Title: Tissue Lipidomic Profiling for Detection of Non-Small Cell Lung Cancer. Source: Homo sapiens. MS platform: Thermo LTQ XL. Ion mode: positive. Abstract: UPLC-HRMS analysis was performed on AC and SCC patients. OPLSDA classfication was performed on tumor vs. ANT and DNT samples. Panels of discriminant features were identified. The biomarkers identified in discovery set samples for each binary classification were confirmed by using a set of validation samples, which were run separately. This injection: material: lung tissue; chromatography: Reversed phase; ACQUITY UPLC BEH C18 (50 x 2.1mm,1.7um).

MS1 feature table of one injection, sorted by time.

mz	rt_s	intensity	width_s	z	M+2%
770.6034	724	5.5e6	43	-	-
665.6259	724	2.5e6	29	-	-
588.5712	724	1.4e6	27	-	-
607.5857	724	9.5e5	45	-	-
122.0813	725	4.2e6	18	-	-
591.4955	725	4.1e6	29	1	-
764.5444	725	9.6e5	45	-	-
858.7130	726	5.1e6	24	-	-
646.6120	726	3.4e6	20	-	-
1109.7741	726	1.5e6	20	-	-
828.6464	726	1.4e6	52	-	-
789.5445	726	1.4e6	49	-	-
298.2740	726	9.0e5	94	-	-
429.3727	728	1.6e6	37	-	-
777.6464	728	1.4e6	13	-	-
264.2684	728	9.9e5	34	-	-
144.0655	728	8.1e5	22	-	-
538.5192	729	6.7e6	118	-	-
604.6017	729	1.8e6	7	1	-
579.5324	729	1.1e6	27	-	-
343.3114	729	8.9e5	28	-	-
214.1800	729	8.5e5	76	-	-
1108.7707	730	2.3e6	22	-	-
844.6868	730	2.0e6	20	-	-
369.4283	730	9.9e5	55	-	-
142.0862	730	8.5e5	26	-	-
622.6124	730	8.5e5	13	-	-
684.5040	731	6.2e6	41	1	-
839.6985	731	2.4e6	35	1	-
551.5035	731	1.7e6	29	-	-
854.6649	731	1.2e6	32	-	-
757.6224	731	1.1e6	48	-	-
684.2022	731	1.0e6	20	-	-
552.5067	731	1.0e6	13	-	-
690.2444	732	1.6e6	33	-	-
366.1394	732	1.3e6	28	-	-
595.5293	732	1.2e6	26	-	-
716.5252	732	7.7e5	11	-	-
361.2734	734	5.0e6	31	1	-
313.2734	734	4.2e6	34	-	-
287.2366	734	3.2e6	28	-	-
647.6162	734	1.4e6	33	-	-
587.5431	734	1.2e6	26	-	-
619.5851	734	1.1e6	35	-	-
171.1491	734	1.0e6	12	-	-
388.3936	734	9.3e5	53	-	-
798.6783	734	9.1e5	21	-	-
165.6404	734	8.9e5	28	-	-
613.5593	735	8.6e6	28	-	-
627.5343	735	6.5e6	41	1	-
539.5227	735	2.9e6	54	-	-
586.5405	735	1.9e6	37	-	-
269.2262	735	1.6e6	24	-	-
671.5600	735	1.1e6	25	-	-
204.0866	735	1.1e6	38	-	-
162.1124	735	9.7e5	59	-	-
337.2735	735	8.7e5	43	-	-
826.5710	735	8.5e5	25	-	-
577.5185	736	5.0e6	35	1	-
662.5134	736	1.9e6	31	-	-
200.1645	736	1.1e6	137	-	-
736.6087	736	7.7e5	34	-	-
647.5517	737	2.5e6	32	-	-
693.5421	737	1.7e6	33	-	-
518.4936	737	8.1e5	6	-	-
203.1793	737	7.6e5	31	-	-
764.6396	738	2.5e6	52	-	-
896.6370	738	1.5e6	22	1	-
743.5418	738	9.6e5	41	-	-
274.0919	738	8.6e5	15	-	-
122.0813	739	5.8e6	12	-	-
336.3260	739	9.1e5	58	-	-
288.2403	739	9.0e5	22	-	-
903.7019	741	1.4e6	29	-	-
739.6269	741	8.9e5	32	-	-
415.2113	741	8.7e5	39	-	-
783.6073	742	1.1e7	25	-	-
633.4853	742	3.3e6	37	-	-
619.5180	742	1.7e6	25	-	-
670.5363	742	1.4e6	29	-	-
694.5451	742	9.2e5	34	-	-
614.5628	743	1.9e6	24	-	-
340.2927	743	1.8e6	32	-	-
916.6781	743	1.1e6	13	-	-
314.2770	743	1.1e6	33	-	-
855.6952	744	4.5e6	32	-	-
765.6429	744	1.5e6	11	-	-
665.4596	744	1.4e6	51	-	-
784.6145	745	2.9e6	19	-	-
782.5660	745	2.8e6	59	-	-
634.4888	745	1.4e6	34	-	-
898.6646	745	1.0e6	22	1	-
893.6816	745	1.0e6	34	-	-
118.0653	745	8.2e5	55	-	-
682.6342	746	2.6e6	23	1	-
902.6994	746	2.4e6	26	-	-
700.5268	746	9.4e5	38	-	-
122.0813	748	5.8e6	19	-	-
385.3504	748	3.3e6	58	-	-
137.0457	748	2.8e6	141	-	-
